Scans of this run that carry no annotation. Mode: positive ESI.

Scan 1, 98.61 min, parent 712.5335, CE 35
mid, 5-25%: 523.124 / 559.323 / 677.356 / 694.717 / 275.030 / 351.386 / 422.851 / 383.736 / 571.766 / 433.501 / 461.295 / 486.216 / 546.471 / 521.549 / 665.613 / 659.418 / 609.826 / 569.364 / 331.293 / 641.574 / 663.470 / 664.390 / 625.797 / 638.401 / 471.524 / 587.604 / 653.843
high, 25-60%: 383.119 / 694.017 / 547.404 / 644.497 / 676.292
top, >60%: 645.548 / 627.423 / 545.430 / 505.467

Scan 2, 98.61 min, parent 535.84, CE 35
low, <5%: 347.325 / 363.082 / 486.343 / 489.372 / 351.296 / 435.512 / 403.415 / 468.270 / 492.226 / 495.099 / 521.220 / 320.968 / 288.199 / 422.127 / 254.993
mid, 5-25%: 353.401 / 518.581 / 499.216 / 503.667 / 371.735 / 500.267 / 367.129 / 342.986 / 504.379 / 487.159 / 166.011 / 505.494 / 491.158 / 375.197 / 370.707 / 283.289 / 415.129 / 445.170 / 471.105 / 425.219
top, >60%: 517.356

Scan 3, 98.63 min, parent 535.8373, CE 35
mid, 5-25%: 518.310 / 446.960
high, 25-60%: 526.888 / 371.092 / 489.937
top, >60%: 495.011 / 517.534 / 251.208

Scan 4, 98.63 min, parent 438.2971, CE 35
low, <5%: 266.299 / 396.018 / 364.303 / 407.128 / 149.943 / 323.830 / 403.050
mid, 5-25%: 284.289
high, 25-60%: 285.359
top, >60%: 421.436 / 420.330

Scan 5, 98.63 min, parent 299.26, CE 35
low, <5%: 225.137 / 183.044 / 196.837 / 199.208 / 240.982 / 281.693 / 138.936 / 173.055 / 153.185 / 210.950 / 243.245 / 193.096
mid, 5-25%: 263.266 / 245.106
top, >60%: 281.056

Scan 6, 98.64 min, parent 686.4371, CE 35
low, <5%: 524.758 / 619.860 / 484.298 / 587.764 / 643.573 / 338.063
mid, 5-25%: 382.746 / 650.925 / 391.332 / 615.849 / 601.831 / 336.234 / 323.224 / 545.433 / 186.867 / 599.868 / 459.906 / 513.408 / 308.215 / 297.932 / 384.310 / 358.314 / 354.345 / 376.157 / 640.137 / 389.323 / 496.672 / 574.215 / 506.312
high, 25-60%: 669.566 / 650.155 / 667.459 / 672.080
top, >60%: 433.177 / 356.316 / 668.632

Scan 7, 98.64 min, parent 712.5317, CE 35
mid, 5-25%: 491.729 / 563.259 / 566.643 / 676.372 / 619.972 / 532.497 / 571.626 / 431.320 / 627.403 / 351.243 / 353.266 / 641.976 / 357.768 / 677.414 / 653.757 / 610.527 / 523.513 / 663.636 / 408.664 / 373.284 / 527.638 / 626.767 / 464.443 / 512.383 / 606.312 / 345.096 / 519.657 / 252.071 / 399.277 / 547.847
high, 25-60%: 694.278 / 644.547 / 383.218
top, >60%: 545.366 / 505.350 / 645.630

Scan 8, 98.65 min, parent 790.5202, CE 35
low, <5%: 743.653 / 674.122 / 622.355 / 672.832 / 531.681 / 765.516 / 757.533 / 455.835 / 668.631 / 491.680 / 659.461 / 354.308 / 711.339 / 648.518 / 315.163 / 678.419 / 562.423 / 314.387 / 311.369
mid, 5-25%: 632.376 / 672.103 / 773.345 / 736.347 / 614.312 / 613.572 / 403.281 / 726.715
high, 25-60%: 754.466 / 654.399
top, >60%: 772.355

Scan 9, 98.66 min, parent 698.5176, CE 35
mid, 5-25%: 333.229 / 675.169 / 547.407 / 487.589 / 522.420 / 665.659 / 631.619 / 653.290 / 618.355 / 562.274 / 442.393 / 524.159 / 552.729 / 323.329 / 533.394 / 331.057 / 607.559 / 663.259 / 530.643 / 373.391
high, 25-60%: 680.413 / 529.750 / 515.605 / 656.814 / 536.568 / 632.532 / 505.460 / 499.496 / 627.196
top, >60%: 681.625 / 652.519 / 643.361 / 389.445 / 679.517 / 690.703 / 689.538

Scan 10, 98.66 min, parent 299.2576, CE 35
low, <5%: 197.136 / 184.998 / 224.960 / 125.003 / 115.052 / 211.110 / 245.112 / 162.937 / 156.973 / 221.148 / 179.220 / 235.215 / 119.058 / 182.934 / 138.947 / 192.988
high, 25-60%: 263.231
top, >60%: 281.159

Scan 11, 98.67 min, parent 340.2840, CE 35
low, <5%: 161.058 / 175.225 / 154.133 / 151.122 / 179.152 / 142.169 / 325.234 / 121.046 / 133.048 / 203.141 / 193.159 / 147.028 / 163.088 / 168.069 / 168.939 / 185.230 / 189.147 / 155.034 / 165.064 / 271.072 / 149.059 / 247.205 / 110.951 / 176.003 / 235.160 / 184.191 / 211.110 / 300.034
mid, 5-25%: 305.365
high, 25-60%: 322.256 / 280.344 / 245.240 / 263.311 / 264.284
top, >60%: 323.357 / 299.366

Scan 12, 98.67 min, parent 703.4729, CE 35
low, <5%: 634.471 / 632.593 / 575.482 / 587.644 / 424.955 / 475.570 / 592.794 / 604.380 / 675.478 / 650.923 / 361.243 / 394.656 / 445.002
mid, 5-25%: 686.966 / 547.630 / 391.305 / 407.879 / 548.593 / 660.100 / 614.796 / 667.998 / 576.701 / 545.211 / 630.256 / 658.832 / 583.927 / 629.053 / 317.238 / 353.883 / 570.625 / 486.214 / 546.617
high, 25-60%: 614.051 / 687.730
top, >60%: 353.271 / 409.400

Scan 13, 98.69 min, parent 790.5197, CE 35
low, <5%: 588.552 / 628.639 / 491.540 / 693.996 / 338.354 / 633.809 / 704.511 / 685.436 / 773.778 / 537.323 / 565.031 / 412.197 / 517.308 / 531.399 / 351.158 / 635.240 / 419.225 / 711.874 / 591.225 / 596.547 / 456.945
mid, 5-25%: 753.911 / 613.528 / 773.022 / 632.463 / 736.522 / 614.548 / 703.503 / 692.159 / 649.431 / 595.371
high, 25-60%: 754.528 / 654.450 / 631.696 / 672.475
top, >60%: 772.379

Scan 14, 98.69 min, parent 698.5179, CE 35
low, <5%: 568.342 / 569.560
mid, 5-25%: 645.226 / 654.803 / 557.501 / 333.404 / 317.329 / 389.461 / 662.081 / 465.066 / 511.908 / 551.613 / 652.156 / 461.525 / 312.240 / 430.401 / 681.999 / 603.443 / 627.592 / 505.240 / 280.903 / 524.242 / 521.569 / 607.076 / 267.096 / 546.306 / 399.293 / 395.810 / 410.828 / 401.702 / 457.296 / 423.097
high, 25-60%: 648.262 / 536.072 / 679.758
top, >60%: 680.428

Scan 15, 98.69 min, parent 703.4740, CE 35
low, <5%: 576.289 / 664.299
mid, 5-25%: 335.373 / 545.713 / 613.049 / 688.516 / 351.386 / 354.176 / 587.683 / 593.720 / 569.340 / 547.403 / 686.987 / 319.137 / 605.939 / 669.949 / 579.654 / 515.311 / 592.278 / 392.309 / 497.410 / 595.481 / 578.398 / 549.298 / 629.319 / 588.796 / 369.436 / 391.328 / 393.377 / 518.583 / 537.593
high, 25-60%: 687.633 / 409.449 / 613.967 / 659.544
top, >60%: 353.215

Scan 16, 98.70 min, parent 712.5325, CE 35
mid, 5-25%: 663.469 / 523.081 / 381.304 / 609.326 / 383.198 / 423.278 / 704.208 / 456.329 / 529.529 / 616.170 / 695.272 / 487.288 / 424.323 / 445.378 / 703.015 / 351.370 / 309.114 / 524.197 / 620.165 / 532.192 / 389.185 / 527.758 / 509.951 / 658.629 / 700.980 / 474.285 / 277.269 / 674.512 / 659.424 / 559.552
high, 25-60%: 694.401 / 547.511
top, >60%: 505.398 / 645.342 / 545.617 / 627.520

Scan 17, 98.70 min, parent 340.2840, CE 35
low, <5%: 207.249 / 169.042 / 107.056 / 149.075 / 179.208 / 197.084 / 143.071 / 139.122 / 164.947 / 224.967 / 186.196 / 154.000 / 304.211 / 259.300 / 210.967 / 175.157 / 132.902 / 200.837 / 100.980 / 187.104 / 134.143 / 189.192 / 198.166 / 181.170 / 181.985 / 295.315
mid, 5-25%: 264.278 / 184.202 / 305.019 / 217.202
high, 25-60%: 280.255 / 322.211 / 263.219
top, >60%: 323.335 / 298.336 / 299.328

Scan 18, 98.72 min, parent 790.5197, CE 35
low, <5%: 595.578 / 531.218 / 516.529 / 630.709 / 591.694 / 345.053 / 711.054 / 455.682 / 353.277 / 734.873 / 655.157 / 475.329 / 302.075 / 698.515 / 729.692 / 475.996 / 487.564 / 502.879 / 531.984 / 265.292 / 478.570 / 590.204 / 649.576 / 628.573 / 507.315
mid, 5-25%: 613.543 / 773.326 / 614.447 / 631.621 / 736.564 / 771.743
high, 25-60%: 654.447 / 632.424 / 672.382
top, >60%: 754.399 / 772.423

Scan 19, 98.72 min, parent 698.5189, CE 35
low, <5%: 584.331
mid, 5-25%: 648.643 / 256.313 / 645.892 / 571.238 / 345.039 / 663.555 / 514.495 / 296.170 / 240.028 / 523.652 / 411.352 / 423.090 / 333.348 / 389.119 / 654.982 / 545.210 / 453.422
high, 25-60%: 628.014 / 529.390 / 579.169 / 631.288
top, >60%: 680.588 / 230.157

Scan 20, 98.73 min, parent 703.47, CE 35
mid, 5-25%: 353.256 / 604.470 / 586.039 / 545.430 / 602.294 / 641.869 / 409.412 / 573.652 / 591.683 / 593.532 / 618.886 / 317.303 / 564.487 / 576.507 / 631.640 / 577.845 / 635.498 / 462.779 / 491.482 / 530.287 / 463.480 / 401.314 / 504.392 / 408.466 / 322.319
high, 25-60%: 563.536 / 603.217 / 375.326 / 589.676 / 611.972 / 574.676 / 333.331 / 603.861 / 686.539 / 684.624
top, >60%: 685.490

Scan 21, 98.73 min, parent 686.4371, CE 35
low, <5%: 645.137 / 617.810 / 643.559 / 506.834 / 353.250 / 286.059 / 377.407 / 555.813 / 227.989 / 627.591 / 650.049 / 292.748 / 387.120 / 654.165 / 504.283 / 511.398 / 229.851 / 309.033 / 354.397
mid, 5-25%: 659.301 / 668.747 / 382.401 / 338.301 / 609.607 / 513.315 / 238.944 / 587.429 / 282.021 / 244.755 / 637.475 / 333.358 / 384.075 / 262.190
high, 25-60%: 667.934
top, >60%: 433.223 / 356.173

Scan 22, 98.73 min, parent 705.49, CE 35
mid, 5-25%: 641.221 / 687.439 / 613.016 / 427.518 / 564.695 / 631.947 / 547.703 / 579.702 / 604.874 / 565.645 / 408.423 / 669.705 / 647.520 / 686.365 / 660.605 / 394.126 / 629.605 / 333.083 / 605.746 / 594.102 / 603.546 / 638.575 / 255.212 / 410.380 / 563.359 / 688.461 / 307.189 / 650.064 / 335.747 / 561.239 / 590.491
high, 25-60%: 353.236 / 393.277
top, >60%: 614.109 / 409.366 / 659.753

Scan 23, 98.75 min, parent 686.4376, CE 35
low, <5%: 601.857 / 588.024 / 558.726 / 600.555 / 605.762 / 566.026 / 554.394 / 590.694 / 250.024 / 405.929 / 237.222 / 454.724 / 408.164
mid, 5-25%: 668.438 / 667.394 / 650.170 / 382.273 / 283.317 / 383.254 / 513.601 / 384.354 / 641.205 / 640.128 / 354.059 / 627.327 / 632.327 / 338.252 / 327.121 / 500.444 / 625.486 / 387.997 / 506.257 / 654.128 / 650.810
top, >60%: 433.239 / 356.151

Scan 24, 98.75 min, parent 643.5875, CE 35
low, <5%: 356.269 / 259.310 / 391.666 / 365.229 / 490.462 / 597.643 / 612.654 / 508.274 / 524.178 / 601.617 / 600.675 / 505.185 / 536.809
mid, 5-25%: 329.247 / 282.925 / 626.735 / 594.552 / 464.317 / 528.503 / 503.885 / 599.378 / 602.501 / 374.378 / 265.277 / 543.174
top, >60%: 463.267 / 625.578

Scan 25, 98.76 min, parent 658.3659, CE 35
low, <5%: 505.323 / 314.092 / 478.176
mid, 5-25%: 228.187 / 631.904 / 638.492 / 353.139 / 397.320 / 375.395 / 458.702 / 596.459 / 349.274 / 309.053 / 580.553 / 622.303 / 509.564 / 327.190 / 612.518 / 623.692 / 445.039 / 523.447 / 308.069 / 376.428 / 459.421 / 366.441 / 632.611 / 314.889 / 265.307 / 465.182 / 201.966
high, 25-60%: 640.516 / 357.264 / 356.302 / 639.366 / 626.999
top, >60%: 641.382

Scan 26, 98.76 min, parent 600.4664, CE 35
low, <5%: 465.481 / 321.227 / 538.748 / 446.107 / 577.487 / 366.841 / 545.300 / 564.525 / 221.082 / 375.097 / 555.302 / 265.150 / 257.235 / 356.325 / 433.073 / 491.472
mid, 5-25%: 479.317 / 519.206 / 301.345 / 309.076
top, >60%: 583.271

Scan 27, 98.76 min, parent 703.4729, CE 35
mid, 5-25%: 335.393 / 563.554 / 545.771 / 573.630 / 353.315 / 391.476 / 588.567 / 667.074 / 404.881 / 408.895 / 614.583 / 633.726 / 589.498 / 631.524 / 406.964 / 449.671 / 503.144 / 382.990 / 585.488 / 576.355 / 547.655 / 593.354 / 647.522 / 653.764 / 575.633 / 543.308 / 309.108 / 629.537
high, 25-60%: 317.161 / 603.269 / 686.457 / 685.793 / 591.567 / 657.775
top, >60%: 685.114 / 612.145

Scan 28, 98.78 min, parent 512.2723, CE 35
mid, 5-25%: 301.335 / 414.115 / 390.266 / 382.425 / 245.131 / 466.300 / 295.130
high, 25-60%: 465.297 / 421.468 / 453.365 / 481.476 / 445.384 / 502.674 / 311.196
top, >60%: 438.323 / 431.189 / 385.947 / 477.262 / 479.384

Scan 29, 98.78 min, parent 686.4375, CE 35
low, <5%: 384.321 / 637.346 / 222.056 / 277.031 / 435.436 / 359.151 / 431.013 / 564.590 / 319.156 / 555.051 / 355.275 / 634.059 / 195.985 / 286.199
mid, 5-25%: 356.176 / 629.616 / 641.492 / 310.221 / 315.134 / 623.036 / 289.881 / 382.355 / 352.955 / 670.537 / 672.720 / 563.612 / 337.385 / 579.224 / 307.975 / 446.832 / 515.550 / 642.276
high, 25-60%: 669.512
top, >60%: 434.209 / 433.277 / 357.172

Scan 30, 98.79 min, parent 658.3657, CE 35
low, <5%: 417.715
mid, 5-25%: 502.145 / 270.129 / 302.771 / 419.493 / 604.079
high, 25-60%: 459.210 / 448.497 / 295.936 / 357.404 / 445.541 / 283.088
top, >60%: 641.384 / 640.350

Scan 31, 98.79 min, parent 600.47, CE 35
low, <5%: 476.858 / 522.983 / 327.176 / 353.261 / 301.168 / 564.474 / 303.243 / 300.358 / 555.977 / 565.402 / 309.061
mid, 5-25%: 257.078 / 415.319 / 220.999 / 478.997 / 397.202
top, >60%: 583.297

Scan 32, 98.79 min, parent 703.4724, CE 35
mid, 5-25%: 450.533 / 612.550 / 464.084 / 381.223 / 490.391 / 345.103 / 296.300 / 503.482 / 559.337 / 317.158 / 265.006 / 564.708 / 594.627 / 449.270 / 557.274 / 558.326 / 641.316 / 573.418 / 593.570 / 546.521 / 547.586 / 605.865 / 389.375 / 581.249 / 459.716 / 680.293
high, 25-60%: 563.553 / 349.363 / 409.442 / 693.619 / 592.557 / 686.196 / 545.492
top, >60%: 407.274 / 685.320 / 335.389

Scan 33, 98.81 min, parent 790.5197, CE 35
low, <5%: 632.359 / 688.257 / 383.192 / 423.759 / 353.377 / 405.396 / 640.238 / 552.825 / 283.077 / 309.299 / 631.018 / 441.461 / 737.187 / 741.630 / 532.770 / 539.319 / 525.061 / 679.827 / 429.438
mid, 5-25%: 655.355 / 613.954 / 654.492 / 614.875 / 672.482 / 774.482 / 419.429 / 264.807 / 615.860 / 584.385 / 692.733 / 611.410 / 536.182
high, 25-60%: 755.080 / 633.223 / 772.634
top, >60%: 773.515

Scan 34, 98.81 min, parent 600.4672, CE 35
low, <5%: 479.034 / 495.245 / 309.252 / 581.650 / 265.209 / 221.029 / 554.440 / 353.086 / 477.230 / 568.369 / 565.315 / 347.210 / 564.637 / 257.183 / 271.279 / 551.403 / 356.245 / 540.500
mid, 5-25%: 415.348 / 301.128
top, >60%: 583.347

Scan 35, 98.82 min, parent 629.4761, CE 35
low, <5%: 505.371 / 593.472 / 279.344 / 457.505 / 517.696 / 519.274 / 351.373 / 557.759 / 548.347 / 580.407 / 575.444 / 564.112 / 513.309 / 549.493 / 459.830 / 401.493 / 515.283 / 509.154 / 511.458 / 499.564 / 407.318 / 524.455 / 263.166 / 565.552 / 471.651 / 342.892 / 576.596 / 573.728 / 323.107 / 571.659 / 560.841
mid, 5-25%: 529.576 / 537.547 / 612.573 / 555.600
top, >60%: 611.451

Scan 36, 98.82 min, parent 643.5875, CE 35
low, <5%: 456.980 / 541.881 / 421.315 / 441.542 / 594.414 / 475.299 / 501.286 / 383.249 / 306.249 / 534.785 / 598.016 / 623.842 / 265.272 / 513.089
mid, 5-25%: 566.474 / 626.406 / 282.996 / 415.350 / 597.262 / 589.753 / 453.405 / 403.131 / 607.534 / 464.431 / 401.247 / 428.353 / 397.217 / 547.189 / 588.024 / 615.337 / 275.172 / 405.030 / 551.841 / 481.300
top, >60%: 625.460 / 463.332

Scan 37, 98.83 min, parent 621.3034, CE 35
low, <5%: 394.050
mid, 5-25%: 424.451 / 574.106 / 369.154 / 584.352 / 349.275 / 602.460 / 516.478 / 575.728 / 560.891 / 551.372 / 373.140 / 533.286 / 545.600
high, 25-60%: 365.316 / 361.374
top, >60%: 603.372 / 319.173 / 546.211

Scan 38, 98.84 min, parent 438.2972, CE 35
low, <5%: 395.088 / 364.345
mid, 5-25%: 266.296
top, >60%: 420.321

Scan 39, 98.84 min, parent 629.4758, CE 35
low, <5%: 537.694 / 485.472 / 280.993 / 317.357 / 490.166 / 593.396 / 339.300 / 531.402 / 327.776 / 383.313 / 517.120 / 505.653 / 457.454 / 533.863 / 499.361 / 372.291 / 529.629 / 598.341 / 385.777 / 278.914 / 370.697 / 513.564 / 497.599 / 429.392 / 587.253 / 433.377 / 331.383 / 581.213 / 478.446
mid, 5-25%: 555.585 / 501.591
top, >60%: 611.577

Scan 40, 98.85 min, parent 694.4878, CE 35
mid, 5-25%: 439.940 / 658.569 / 678.643 / 503.299 / 627.355 / 365.211 / 331.273 / 289.096 / 225.236 / 630.148 / 482.267 / 623.224 / 388.999 / 349.396 / 257.284 / 205.060 / 676.837 / 259.146 / 396.422 / 446.479 / 347.361 / 664.239 / 333.214
high, 25-60%: 659.609 / 626.058 / 334.804 / 581.204 / 367.238 / 609.625 / 685.516 / 553.699 / 440.933
top, >60%: 663.429 / 677.550 / 641.425 / 275.291

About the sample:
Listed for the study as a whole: food metagenome, blank sample
Acquired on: LTQ-FT (Thermo Fisher Scientific)
Sample: organism: food metagenome; food: Pork hum
Title: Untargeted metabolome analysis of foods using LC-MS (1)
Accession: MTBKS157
